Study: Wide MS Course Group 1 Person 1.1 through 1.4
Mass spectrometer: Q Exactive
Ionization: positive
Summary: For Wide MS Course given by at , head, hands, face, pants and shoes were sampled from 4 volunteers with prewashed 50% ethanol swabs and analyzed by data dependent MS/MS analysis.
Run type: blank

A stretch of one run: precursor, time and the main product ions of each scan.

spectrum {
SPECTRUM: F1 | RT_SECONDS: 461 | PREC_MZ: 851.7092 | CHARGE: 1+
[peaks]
mz 81.0708 abund 64
mz 81.9663 abund 42
mz 85.0773 abund 45
mz 95.0866 abund 86
mz 109.1034 abund 49
mz 202.0716 abund 44
mz 398.3314 abund 52
mz 570.4743 abund 60
mz 851.7095 abund 1000
}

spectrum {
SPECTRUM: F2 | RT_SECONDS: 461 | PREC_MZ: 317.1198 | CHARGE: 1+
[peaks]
mz 80.9484 abund 317
mz 82.9454 abund 139
mz 84.8967 abund 17
mz 90.9729 abund 26
mz 90.9780 abund 108
mz 106.0384 abund 21
mz 109.1423 abund 18
mz 150.0645 abund 22
mz 158.9653 abund 19
mz 317.1200 abund 1000
}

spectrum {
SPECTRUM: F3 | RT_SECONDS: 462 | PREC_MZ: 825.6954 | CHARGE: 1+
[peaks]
mz 81.0712 abund 81
mz 83.0866 abund 49
mz 95.0870 abund 66
mz 121.1027 abund 74
mz 135.1182 abund 52
mz 549.4942 abund 29
mz 569.4588 abund 48
mz 571.4691 abund 92
mz 572.4829 abund 55
mz 825.6935 abund 1000
}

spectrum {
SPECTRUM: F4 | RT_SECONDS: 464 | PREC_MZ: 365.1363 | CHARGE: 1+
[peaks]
mz 80.9489 abund 42
mz 90.9779 abund 46
mz 114.0631 abund 22
mz 162.9988 abund 24
mz 184.8914 abund 113
mz 194.1174 abund 23
mz 243.1018 abund 20
mz 261.1890 abund 23
mz 319.2259 abund 26
mz 365.1357 abund 1000
}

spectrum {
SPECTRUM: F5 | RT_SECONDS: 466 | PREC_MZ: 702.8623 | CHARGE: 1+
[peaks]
mz 90.9771 abund 378
mz 158.9639 abund 493
mz 226.9512 abund 1000
mz 227.9546 abund 40
mz 294.9384 abund 70
mz 362.9258 abund 206
mz 430.9136 abund 63
}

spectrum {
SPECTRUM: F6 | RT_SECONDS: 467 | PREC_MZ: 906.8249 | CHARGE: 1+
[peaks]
mz 90.9771 abund 275
mz 158.9638 abund 411
mz 216.9245 abund 29
mz 226.9302 abund 57
mz 226.9511 abund 1000
mz 294.9382 abund 57
mz 362.9257 abund 225
mz 430.9129 abund 190
mz 498.9100 abund 37
}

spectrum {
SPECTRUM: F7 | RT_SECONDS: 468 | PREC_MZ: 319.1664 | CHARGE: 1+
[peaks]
mz 90.9771 abund 38
mz 149.0729 abund 24
mz 184.8888 abund 319
mz 234.8635 abund 20
mz 252.8761 abund 48
mz 256.8477 abund 21
mz 274.8596 abund 56
mz 278.1439 abund 20
mz 280.0741 abund 19
mz 319.1661 abund 1000
}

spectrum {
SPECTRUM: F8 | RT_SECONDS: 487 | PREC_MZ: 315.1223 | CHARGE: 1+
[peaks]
mz 105.0350 abund 194
mz 149.0597 abund 1000
mz 150.0630 abund 111
}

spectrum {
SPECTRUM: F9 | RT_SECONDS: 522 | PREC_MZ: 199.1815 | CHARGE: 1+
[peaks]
mz 100.0771 abund 248
mz 128.9509 abund 1000
mz 135.9454 abund 363
mz 140.0468 abund 329
mz 146.9613 abund 729
mz 155.9750 abund 252
mz 158.9613 abund 374
mz 177.9567 abund 234
mz 194.9436 abund 311
mz 199.1807 abund 368
}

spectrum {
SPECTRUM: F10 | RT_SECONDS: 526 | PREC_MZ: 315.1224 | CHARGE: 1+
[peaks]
mz 105.0350 abund 178
mz 149.0596 abund 1000
mz 150.0649 abund 107
}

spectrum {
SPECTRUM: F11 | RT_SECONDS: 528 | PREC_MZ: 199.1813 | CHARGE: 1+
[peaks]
mz 100.0761 abund 251
mz 128.9508 abund 1000
mz 135.9453 abund 362
mz 140.0466 abund 390
mz 146.9612 abund 701
mz 153.9582 abund 230
mz 155.9745 abund 247
mz 158.9633 abund 368
mz 194.9434 abund 354
mz 199.1805 abund 342
}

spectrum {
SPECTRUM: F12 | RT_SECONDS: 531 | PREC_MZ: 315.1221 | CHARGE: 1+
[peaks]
mz 105.0350 abund 173
mz 149.0596 abund 1000
mz 150.0650 abund 102
}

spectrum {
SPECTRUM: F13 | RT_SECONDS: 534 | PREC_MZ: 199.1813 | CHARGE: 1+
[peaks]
mz 100.0760 abund 244
mz 128.9508 abund 1000
mz 135.9453 abund 369
mz 140.0467 abund 319
mz 146.9613 abund 685
mz 153.9581 abund 283
mz 155.9745 abund 207
mz 158.9611 abund 370
mz 194.9464 abund 250
mz 199.1808 abund 305
}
